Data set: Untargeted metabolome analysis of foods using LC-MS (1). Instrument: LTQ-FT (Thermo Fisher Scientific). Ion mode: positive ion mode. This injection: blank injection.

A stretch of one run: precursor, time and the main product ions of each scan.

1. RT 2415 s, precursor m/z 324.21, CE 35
{"mz": [212.07,268.22,301.20],
 "intensity": [3,100,1]}

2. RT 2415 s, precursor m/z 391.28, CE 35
{"mz": [150.14,199.03,261.01,266.15,278.93,279.99,329.21],
 "intensity": [28,31,12,34,9,100,44]}

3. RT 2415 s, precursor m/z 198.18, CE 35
{"mz": [66.96,82.92,86.08,87.99,93.03,94.91,97.02,106.96,108.96,109.98,110.93,113.93,121.13,125.07,142.00,156.82,163.22,180.14],
 "intensity": [46,85,30,15,55,59,100,46,22,18,48,59,64,33,55,42,50,33]}

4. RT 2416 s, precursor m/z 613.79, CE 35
{"mz": [465.82,567.60,587.67,610.90],
 "intensity": [69,23,25,100]}

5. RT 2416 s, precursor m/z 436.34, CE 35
{"mz": [355.24,391.15,419.62],
 "intensity": [5,100,3]}

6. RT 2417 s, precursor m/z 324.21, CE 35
{"mz": [212.14,268.14],
 "intensity": [2,100]}

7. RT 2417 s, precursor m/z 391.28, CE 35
{"mz": [135.19,149.40,150.20,166.90,168.05,258.88,260.97,262.31,279.04,279.89,329.50,348.43,350.83,365.18,374.12],
 "intensity": [20,100,4,54,12,8,8,13,56,33,29,27,23,10,28]}

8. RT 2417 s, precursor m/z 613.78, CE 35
{"mz": [351.34,433.82,435.80,438.25,517.20,605.78],
 "intensity": [16,27,40,14,26,100]}

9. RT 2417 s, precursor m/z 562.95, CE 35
{"mz": [180.70,261.02,517.06,551.35],
 "intensity": [13,26,100,92]}

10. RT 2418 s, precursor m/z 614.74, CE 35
{"mz": [177.09,442.43,481.16,596.40,597.10],
 "intensity": [42,64,20,99,100]}

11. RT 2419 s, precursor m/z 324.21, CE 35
{"mz": [212.13,268.12],
 "intensity": [5,100]}

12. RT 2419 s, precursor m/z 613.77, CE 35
{"mz": [262.74,442.05,502.47,569.49,577.10,593.16],
 "intensity": [31,32,19,100,49,38]}
